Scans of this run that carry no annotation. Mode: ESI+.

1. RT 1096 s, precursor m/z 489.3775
n	M/Z	I
1	474.5202	5
2	472.3527	27
3	471.3769	25
4	457.3573	6
5	431.3950	5
6	400.9782	4
7	383.1873	34
8	378.3405	7
9	377.3082	100
10	369.2232	24
11	335.2959	10
12	293.2072	24
13	265.2117	7
14	247.1761	5
15	233.0897	11
16	229.0686	11
17	209.2053	6
18	105.0851	6

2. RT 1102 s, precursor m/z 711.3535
n	M/Z	I
1	702.8806	23
2	694.5604	68
3	693.4578	100
4	679.5601	45
5	675.5524	16
6	665.4954	19
7	658.5214	13
8	655.3835	25
9	653.5841	52
10	652.5525	15
11	651.4784	37
12	650.3851	17
13	637.7978	34
14	635.3647	20
15	624.3871	26
16	623.3312	37
17	617.4526	15
18	385.2516	47

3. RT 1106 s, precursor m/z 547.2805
n	M/Z	I
1	461.3823	77
2	435.3192	18
3	349.2577	44
4	292.2344	17
5	291.2317	12
6	278.2184	8
7	277.2159	14
8	248.2081	8
9	247.2052	10
10	233.1895	8
11	209.1168	11
12	167.9793	13
13	166.0938	10
14	165.0905	28
15	133.0857	36
16	121.0646	24
17	104.0421	12
18	103.0388	100

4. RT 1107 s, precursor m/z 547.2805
n	M/Z	I
1	530.4434	89
2	529.4357	100
3	461.4501	25
4	435.3932	12
5	417.2210	10
6	349.2787	6

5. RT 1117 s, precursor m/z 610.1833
n	M/Z	I
1	418.9941	7
2	415.0354	10
3	400.9834	10
4	355.0688	100
5	344.9756	5
6	299.0610	20
7	285.0089	27
8	281.0504	12
9	266.9981	4
10	239.0941	15
11	221.0835	25
12	167.0549	4
13	149.0444	15

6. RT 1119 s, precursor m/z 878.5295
n	M/Z	I
1	861.7083	67
2	860.6404	9
3	843.5704	100
4	842.6938	19
5	815.5889	7
6	801.5074	14
7	791.6383	6
8	729.5692	5
9	727.2606	5
10	613.4452	7
11	571.5198	11
12	516.4188	6
13	499.2219	22
14	457.2874	6
15	385.0375	29
16	343.2537	7
17	270.9983	97
18	229.1367	9

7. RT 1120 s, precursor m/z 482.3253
n	M/Z	I
1	465.4254	51
2	464.4189	100
3	184.1418	21
4	104.1323	7

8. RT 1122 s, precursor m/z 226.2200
n	M/Z	I
1	209.2492	30
2	208.1909	100
3	198.2047	5
4	191.1701	4
5	182.2058	7
6	169.1989	4
7	168.2149	9
8	166.2056	57
9	155.0704	8
10	152.1803	4
11	150.0777	41
12	142.1633	8
13	141.0829	19
14	136.1534	4
15	112.1108	6
16	109.0782	4
17	100.0830	39

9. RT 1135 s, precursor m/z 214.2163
n	M/Z	I
1	197.2125	38
2	196.2140	43
3	186.9158	4
4	179.2126	29
5	169.1635	7
6	158.0692	100
7	157.0342	4
8	156.1524	7
9	109.1416	4

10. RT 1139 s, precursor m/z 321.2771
n	M/Z	I
1	321.2779	96
2	304.1914	4
3	303.2632	59
4	289.2535	4
5	285.3114	9
6	275.3096	4
7	265.2434	5
8	263.3026	10
9	235.2382	4
10	209.0996	100
11	195.1285	5
12	151.0759	6
13	149.1173	5
14	137.1483	4
15	123.1499	4

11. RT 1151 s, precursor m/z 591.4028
n	M/Z	I
1	583.0491	5
2	574.4777	74
3	573.5240	20
4	533.4139	100
5	532.5930	7
6	531.4868	6
7	479.5466	9

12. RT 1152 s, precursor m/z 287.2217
n	M/Z	I
1	270.1356	9
2	269.2352	100
3	259.2845	12
4	255.3112	22
5	245.2984	30
6	231.1661	46
7	229.2637	13
8	217.2055	20
9	213.2118	21
10	203.2404	26
11	201.1845	9
12	189.2190	18
13	177.1162	46
14	175.2069	9
15	163.2028	15
16	149.1477	34
17	135.1508	7
18	123.1356	9

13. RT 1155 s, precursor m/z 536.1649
n	M/Z	I
1	415.0353	47
2	359.0275	14
3	344.9753	20
4	341.0168	8
5	326.9646	5
6	299.0609	100
7	281.0504	59
8	239.0938	7
9	223.0628	11
10	221.0836	10
11	167.0549	14
12	149.0444	52

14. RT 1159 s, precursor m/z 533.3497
n	M/Z	I
1	525.0050	8
2	516.4125	63
3	515.5092	100
4	501.2712	10
5	497.5126	24
6	489.5434	9
7	488.4813	7
8	487.4767	11
9	477.3639	20
10	475.5143	29
11	473.4040	27
12	459.3470	10
13	455.5450	6
14	445.4424	9
15	443.4503	8
16	421.4455	16
17	403.3203	15
18	255.3167	12

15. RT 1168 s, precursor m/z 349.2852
n	M/Z	I
1	332.3186	7
2	331.3003	100
3	317.3104	8
4	313.3036	13
5	303.3311	12
6	293.2144	8
7	291.3392	12
8	289.2807	7
9	285.3240	13
10	280.2285	7
11	251.3049	5
12	247.2388	8
13	233.2141	10
14	229.2757	5
15	223.2363	5
16	165.0826	7
17	149.1408	9
18	109.1487	7

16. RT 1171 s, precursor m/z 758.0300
n	M/Z	I
1	429.0893	5
2	415.0356	40
3	400.9814	5
4	359.0278	70
5	355.0688	33
6	344.9755	23
7	341.0172	35
8	340.0038	40
9	326.9626	4
10	299.0611	100
11	285.0090	16
12	281.0504	52
13	239.0942	21
14	225.0422	33
15	221.0835	34
16	184.0725	19
17	167.0549	23
18	149.0445	67

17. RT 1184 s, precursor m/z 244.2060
n	M/Z	I
1	227.1891	57
2	226.2350	100
3	209.2500	21
4	167.1558	5

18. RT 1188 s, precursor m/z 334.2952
n	M/Z	I
1	317.3333	23
2	316.2892	29
3	299.3292	4
4	296.3312	10
5	233.2934	5
6	212.1185	7
7	149.1604	4
8	131.0156	100
9	113.0462	32
10	95.1277	4
11	83.1113	8

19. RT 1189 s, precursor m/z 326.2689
n	M/Z	I
1	298.3098	100
2	284.2942	27

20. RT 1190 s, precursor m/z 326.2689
n	M/Z	I
1	309.2513	28
2	308.2784	28
3	298.3178	89
4	291.2892	7
5	284.2712	17
6	270.2382	5
7	183.0830	100

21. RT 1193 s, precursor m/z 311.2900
n	M/Z	I
1	293.2540	55
2	275.2625	92
3	251.1564	10
4	249.2204	10
5	233.1986	26
6	205.1685	16
7	191.1341	28
8	179.0969	23
9	177.1243	11
10	165.1165	47
11	151.1287	100
12	149.1117	12
13	137.0719	22
14	127.1027	15
15	125.0630	11
16	123.0482	27
17	109.0750	37
18	95.0690	12

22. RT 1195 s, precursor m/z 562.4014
n	M/Z	I
1	554.0925	28
2	553.3499	32
3	545.4318	100
4	544.4222	92
5	543.5092	17
6	530.5475	8
7	527.4224	8
8	504.3958	35
9	503.3611	11
10	495.6865	18
11	454.3676	14
12	450.5216	17
13	432.9969	28
14	423.5030	9
15	419.2196	23
16	418.1975	33
17	298.3430	8
18	281.1592	8

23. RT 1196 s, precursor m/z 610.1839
n	M/Z	I
1	418.9940	18
2	415.0354	6
3	400.9835	24
4	355.0687	79
5	344.9751	16
6	299.0609	49
7	285.0088	100
8	281.0503	28
9	266.9981	13
10	239.0940	31
11	225.0421	9
12	221.0834	50
13	167.0550	14
14	149.0443	46

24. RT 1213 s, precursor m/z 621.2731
n	M/Z	I
1	621.2714	100
2	565.2093	95
3	509.1468	15
4	433.1160	10
5	377.0536	6

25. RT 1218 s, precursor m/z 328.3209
n	M/Z	I
1	311.2375	33
2	310.2843	100
3	300.3317	7
4	294.3154	7
5	293.2728	5
6	286.3217	5
7	282.2701	7
8	272.1943	9
9	265.2196	6

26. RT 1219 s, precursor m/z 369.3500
n	M/Z	I
1	352.3275	40
2	351.3472	100
3	337.3331	7
4	333.4102	19
5	327.2193	33
6	323.4034	10
7	313.3197	13
8	309.3652	53
9	291.3385	5
10	285.3229	6
11	281.3048	8
12	247.2214	10
13	243.2370	7
14	228.2787	4
15	212.2424	8
16	201.2408	4
17	183.2297	4
18	123.1067	4

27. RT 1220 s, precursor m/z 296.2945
n	M/Z	I
1	279.1736	48
2	278.3256	100
3	254.2643	16
4	251.3044	8
5	240.2121	61
6	226.2297	63
7	212.7846	8
8	212.0908	61
9	211.1058	12
10	198.1936	39
11	184.2181	37
12	181.2014	9
13	170.1596	42
14	156.0541	26
15	142.1780	14
16	139.1673	8
17	111.1041	20
18	97.1305	18

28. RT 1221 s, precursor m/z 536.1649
n	M/Z	I
1	415.0358	47
2	359.0278	16
3	344.9756	21
4	341.0169	9
5	326.9650	5
6	299.0612	100
7	281.0507	59
8	239.0942	7
9	223.0630	9
10	221.0836	11
11	167.0551	15
12	149.0446	51

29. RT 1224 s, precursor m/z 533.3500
n	M/Z	I
1	524.8981	30
2	516.5648	54
3	515.4666	100
4	514.6653	13
5	501.5378	7
6	498.4244	6
7	487.4166	8
8	477.2981	25
9	475.3338	25
10	474.2832	7
11	473.3024	22
12	471.8129	9
13	463.8434	9
14	459.4936	7
15	457.4100	8
16	421.4307	23
17	420.5091	8
18	255.2828	18

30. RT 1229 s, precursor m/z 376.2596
n	M/Z	I
1	359.2382	51
2	358.3270	100
3	357.6848	8
4	348.3148	5
5	344.2986	5
6	341.3462	19
7	340.3113	10
8	330.3983	7
9	320.2232	16
10	313.2595	8
11	303.2442	10
12	302.3529	11
13	301.1854	6
14	293.2841	17
15	292.1153	7
16	285.1634	6
17	191.1738	5
18	157.1750	6

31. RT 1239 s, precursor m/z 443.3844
n	M/Z	I
1	426.3578	24
2	425.3571	100
3	415.4132	7
4	411.3972	11
5	401.4537	8
6	397.4351	8
7	387.2363	19
8	385.4424	22
9	383.3153	18
10	369.3271	13
11	355.0502	7
12	341.3036	11
13	337.2458	7
14	323.1852	10
15	313.2731	9
16	300.1878	20
17	299.2361	14
18	265.2143	8

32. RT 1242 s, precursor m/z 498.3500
n	M/Z	I
1	480.3340	13
2	442.2196	6
3	186.0770	28
4	185.0765	41
5	184.0728	100
6	105.1100	15
7	104.1068	48

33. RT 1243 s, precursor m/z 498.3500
n	M/Z	I
1	480.4252	100
2	479.4578	53
3	186.0883	5
4	185.0828	10
5	184.1046	22
6	104.1010	7

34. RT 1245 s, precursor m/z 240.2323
n	M/Z	I
1	223.2568	35
2	222.2111	34
3	205.0841	7
4	198.2087	5
5	182.1049	10
6	181.1671	100
7	141.1828	11
8	100.1207	37

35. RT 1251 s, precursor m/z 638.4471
n	M/Z	I
1	621.5314	100
2	620.6794	5
3	583.3615	6
4	518.4238	16
5	255.2598	17

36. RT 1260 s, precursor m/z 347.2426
n	M/Z	I
1	330.3236	6
2	329.3126	55
3	291.1654	100
4	235.1116	17
5	193.0579	4

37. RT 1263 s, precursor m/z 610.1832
n	M/Z	I
1	418.9946	8
2	415.0357	10
3	400.9837	11
4	355.0689	100
5	344.9754	5
6	299.0611	21
7	285.0090	27
8	281.0505	13
9	239.0941	15
10	221.0836	24
11	167.0550	5
12	149.0444	15

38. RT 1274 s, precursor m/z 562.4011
n	M/Z	I
1	556.4156	6
2	550.7690	8
3	545.5167	27
4	544.6861	100
5	543.3917	10
6	530.4370	5
7	527.3734	9
8	526.5963	4
9	504.4742	7
10	503.3079	6
11	502.4233	8
12	499.4988	13
13	475.4297	8
14	450.3650	7
15	432.9268	8
16	392.0366	9
17	362.1273	4
18	231.1751	7

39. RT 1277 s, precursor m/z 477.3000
n	M/Z	I
1	434.2349	100
2	433.2315	30
3	421.2426	6
4	416.2245	16
5	365.1778	15
6	364.1740	11
7	155.0097	5
8	102.1276	43

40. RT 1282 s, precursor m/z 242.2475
n	M/Z	I
1	225.2161	27
2	224.1824	100
3	214.2378	8
4	200.1492	15
5	196.2458	25
6	189.1369	8
7	184.1955	11
8	172.1850	4
9	166.1176	6

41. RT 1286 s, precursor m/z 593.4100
n	M/Z	I
1	584.9212	57
2	576.5345	33
3	575.4915	58
4	561.4100	7
5	544.4700	6
6	537.3425	9
7	535.5052	100
8	534.4018	19
9	533.4935	16
10	531.4422	5
11	505.3915	6
12	499.3774	5
13	493.5141	5
14	491.5372	6
15	481.5673	9
16	480.4599	10
17	461.4596	5
18	283.2869	5

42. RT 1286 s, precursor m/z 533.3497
n	M/Z	I
1	517.9014	7
2	483.8685	7
3	477.2359	11
4	421.1777	37
5	397.3459	6
6	353.2503	7
7	345.9331	6
8	315.7289	6
9	281.2106	6
10	258.9885	6
11	255.2309	100
12	251.1990	6
13	117.0305	6
14	114.9997	5
15	106.8854	6
16	98.9683	5

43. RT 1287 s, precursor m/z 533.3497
n	M/Z	I
1	524.7669	24
2	516.5402	22
3	515.5276	82
4	514.7042	15
5	497.4748	13
6	487.3755	6
7	477.3232	61
8	476.3854	7
9	475.3610	21
10	473.4931	28
11	471.4859	8
12	459.3135	8
13	457.5281	10
14	445.4677	9
15	429.3416	8
16	421.4162	17
17	343.3299	6
18	255.2324	100

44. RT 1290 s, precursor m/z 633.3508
n	M/Z	I
1	633.3494	70
2	597.3721	7
3	570.3497	7
4	419.2298	63
5	383.2530	12
6	242.1382	4
7	218.1303	5
8	216.1223	100
9	136.0520	22
10	123.1166	26
11	100.0756	5

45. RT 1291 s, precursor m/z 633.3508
n	M/Z	I
1	616.4922	5
2	615.3190	5
3	597.4390	100
4	567.4677	6
5	419.2416	49
6	383.3367	6
7	216.0593	21

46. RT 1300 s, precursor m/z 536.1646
n	M/Z	I
1	415.0353	20
2	359.0276	15
3	344.9752	32
4	341.0168	7
5	326.9647	8
6	299.0609	100
7	281.0504	60
8	239.0931	7
9	225.0421	8
10	223.0628	9
11	221.0836	11
12	167.0550	19
13	149.0444	62

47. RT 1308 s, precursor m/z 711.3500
n	M/Z	I
1	711.3426	81
2	678.4055	22
3	653.2974	100
4	597.2360	9
5	443.2363	4
6	369.1817	6
7	283.2618	7
8	255.2299	5

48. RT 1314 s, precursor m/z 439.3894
n	M/Z	I
1	422.4429	65
2	421.4007	100
3	407.4713	9
4	403.4805	9
5	397.2361	5
6	395.4082	6
7	393.3998	8
8	383.3935	21
9	381.4101	14
10	379.3592	24
11	369.3506	4
12	365.4089	7
13	351.3063	20
14	323.3712	4
15	317.3454	7
16	309.2996	4
17	267.2076	5

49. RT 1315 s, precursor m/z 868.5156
n	M/Z	I
1	821.5863	27
2	736.5543	18
3	699.5504	10
4	693.5220	5
5	654.4520	56
6	581.4507	44
7	571.3538	12
8	538.4940	5
9	499.3586	36
10	453.3389	30
11	416.3275	4
12	371.2174	100
13	324.2014	11
14	298.1598	16
15	216.0756	34
16	202.0531	6

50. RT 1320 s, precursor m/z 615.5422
n	M/Z	I
1	503.5007	100
2	502.5597	13
3	476.4949	35
4	460.5052	7

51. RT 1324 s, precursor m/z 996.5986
n	M/Z	I
1	864.6838	86
2	821.6619	7
3	782.5853	94
4	699.4973	18
5	581.4588	100
6	499.3168	30
7	298.1692	24
8	216.0663	16

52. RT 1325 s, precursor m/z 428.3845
n	M/Z	I
1	411.2939	51
2	410.3204	34
3	393.3576	5
4	383.3929	19
5	382.2942	5
6	368.3763	8
7	365.4029	9
8	341.0424	38
9	318.9113	100
10	316.2834	9
11	315.2539	6
12	285.1577	16
13	270.2398	26
14	269.1892	10
15	208.9841	12
16	186.1437	7
17	185.0958	5
18	129.0710	6

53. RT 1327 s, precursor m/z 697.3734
n	M/Z	I
1	639.3186	100
2	611.3236	57
3	583.2562	17
4	433.1538	11
5	369.1814	35
6	270.2506	5
7	269.2474	5
8	256.2342	19
9	255.2311	22
10	103.0388	10

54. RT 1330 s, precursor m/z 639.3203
n	M/Z	I
1	621.3882	5
2	611.4274	100
3	583.3735	18
4	369.2426	10

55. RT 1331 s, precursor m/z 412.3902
n	M/Z	I
1	395.3421	100
2	394.3826	54
3	393.7234	7
4	377.3513	7
5	376.4281	4
6	370.2304	5
7	367.3005	7
8	364.4042	4
9	354.3953	5
10	352.4094	14
11	350.3040	4
12	349.3172	36
13	348.4095	57
14	339.3091	6
15	314.3449	8
16	290.2553	6
17	269.1877	8

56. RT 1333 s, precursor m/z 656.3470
n	M/Z	I
1	600.2464	13
2	541.3687	14
3	527.3687	4
4	370.1811	5
5	269.2466	100
6	255.2310	76
7	215.1279	9
8	199.1319	23
9	177.1117	9
10	133.0856	34
11	117.0909	5
12	106.8847	4
13	103.0388	17

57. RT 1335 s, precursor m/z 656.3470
n	M/Z	I
1	639.5242	100
2	638.7610	18
3	621.5486	4
4	600.4707	12
5	598.6117	4
6	581.4713	6
7	269.3105	10
8	255.2535	9

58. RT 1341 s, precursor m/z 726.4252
n	M/Z	I
1	726.4275	25
2	666.4835	8
3	639.3190	100
4	628.5422	7
5	611.3240	45
6	606.5482	11
7	583.2598	16
8	543.4949	11
9	542.4905	11
10	369.1819	39
11	357.1462	33
12	309.2802	17
13	255.2307	32
14	215.1275	15
15	202.1065	13
16	184.0725	23
17	133.0856	9
18	120.9660	12

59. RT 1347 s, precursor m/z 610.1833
n	M/Z	I
1	526.3623	10
2	418.9942	7
3	415.0354	11
4	400.9837	11
5	355.0689	100
6	344.9755	5
7	299.0610	20
8	285.0089	26
9	281.0505	12
10	239.0941	16
11	221.0836	23
12	167.0549	5
13	149.0444	16

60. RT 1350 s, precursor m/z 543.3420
n	M/Z	I
1	531.9737	19
2	526.4311	34
3	525.3959	100
4	511.3675	20
5	508.4598	15
6	507.4418	12
7	487.3906	27
8	485.4229	25
9	484.5497	13
10	483.4088	12
11	469.3231	15
12	436.9323	11
13	431.4314	19
14	430.4945	19
15	403.4296	15
16	284.3320	19
17	283.2693	76
18	215.1166	57

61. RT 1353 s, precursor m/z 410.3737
n	M/Z	I
1	393.2894	29
2	392.3476	93
3	391.3334	23
4	375.3255	9
5	369.3071	5
6	368.3232	5
7	364.3254	8
8	354.2308	6
9	353.1841	5
10	352.3123	100
11	350.2948	8
12	349.4127	4
13	282.3012	13
14	280.2747	11

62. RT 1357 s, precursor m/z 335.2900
n	M/Z	I
1	335.2906	38
2	317.2875	100
3	299.2301	16
4	289.2697	6
5	279.1711	9
6	265.2029	8
7	251.1837	6
8	237.2102	6
9	235.1560	6
10	223.1707	5
11	221.0967	6
12	209.1824	6
13	193.2086	6
14	179.1651	8
15	165.1520	6
16	137.0183	7
17	123.0348	6
18	109.0660	6

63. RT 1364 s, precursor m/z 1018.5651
n	M/Z	I
1	1001.8180	100
2	1000.8359	7
3	983.6218	5
4	933.6288	5
5	833.6405	13
6	777.4211	19
7	549.4717	4
8	493.4435	8
9	415.2805	11
10	283.2424	42

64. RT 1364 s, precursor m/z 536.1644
n	M/Z	I
1	415.0353	37
2	359.0274	15
3	344.9751	24
4	341.0168	8
5	326.9646	6
6	299.0609	100
7	281.2464	18
8	281.0503	56
9	239.0941	7
10	225.0419	4
11	223.0628	10
12	221.0834	10
13	184.0728	5
14	167.0549	16
15	149.0443	53

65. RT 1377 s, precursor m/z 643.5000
n	M/Z	I
1	557.4691	17
2	531.4216	100
3	475.4483	4
4	445.3543	12
5	378.2939	6

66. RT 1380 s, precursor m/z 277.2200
n	M/Z	I
1	259.1865	71
2	221.1214	6
3	203.1176	100
4	193.1082	11
5	191.1639	6
6	189.0728	6
7	179.2083	6
8	175.2152	7
9	165.0480	22
10	163.1204	8
11	161.1051	10
12	155.1176	6
13	151.0416	11
14	149.0371	14
15	146.1671	7
16	137.0898	11
17	135.0757	15
18	111.1217	11

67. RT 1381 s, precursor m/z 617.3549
n	M/Z	I
1	581.4495	100
2	505.4764	12
3	504.4720	56
4	503.4861	28
5	502.5080	5
6	477.4767	15
7	476.4958	7

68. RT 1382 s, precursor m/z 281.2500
n	M/Z	I
1	264.2454	41
2	263.2731	100
3	246.2635	16
4	245.2663	22
5	235.2657	46
6	225.2328	7
7	211.2046	8
8	207.2167	16
9	197.1805	10
10	183.1387	9
11	179.2141	8
12	169.1388	7
13	165.1790	11
14	155.1761	5
15	151.1818	10
16	137.1388	7
17	123.1091	6
18	109.0779	4

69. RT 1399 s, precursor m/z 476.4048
n	M/Z	I
1	467.9757	15
2	459.3547	20
3	458.4173	17
4	433.3864	5
5	420.3085	13
6	365.3058	9
7	364.3513	100
8	363.3760	5
9	321.2477	8
10	209.1779	5

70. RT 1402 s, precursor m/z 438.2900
n	M/Z	I
1	420.2863	36
2	364.2603	14
3	284.2942	52
4	266.2836	100
5	155.0101	5

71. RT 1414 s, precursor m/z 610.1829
n	M/Z	I
1	418.9947	9
2	415.0355	9
3	400.9838	13
4	355.0690	100
5	344.9757	7
6	299.0611	25
7	285.0090	40
8	281.0506	15
9	266.9984	5
10	239.0942	18
11	221.0836	29
12	167.0549	6
13	149.0445	21

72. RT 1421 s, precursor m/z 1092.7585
n	M/Z	I
1	1075.8265	100
2	767.6244	4
3	441.4482	7
4	353.4080	6
5	309.2836	50

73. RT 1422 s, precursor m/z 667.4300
n	M/Z	I
1	576.3724	6
2	567.3627	9
3	517.3523	23
4	485.2849	11
5	476.3146	19
6	467.3413	6
7	385.2683	16
8	375.7666	10
9	334.7278	8
10	302.1954	9
11	285.1784	7
12	284.1835	8
13	202.1068	17
14	184.1686	17
15	184.0723	12
16	166.1581	7
17	123.1165	17
18	102.0911	100

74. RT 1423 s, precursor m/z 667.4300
n	M/Z	I
1	650.5247	18
2	649.5045	34
3	632.5978	11
4	631.6751	11
5	618.1913	32
6	611.6545	7
7	609.6380	42
8	607.5814	12
9	603.8690	7
10	593.5168	11
11	591.5696	8
12	585.5491	9
13	576.6547	10
14	517.4685	100
15	476.4418	22
16	467.4979	23
17	385.4494	10
18	375.9907	10

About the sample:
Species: Homo sapiens
MS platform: LTQ Orbitrap Velos
Sample: material: primary lung fibroblasts; time: 36 h; treatment: icMERS-CoV infection; method: lipidomics LC-MS/MS, HSST3 column, positive mode
Data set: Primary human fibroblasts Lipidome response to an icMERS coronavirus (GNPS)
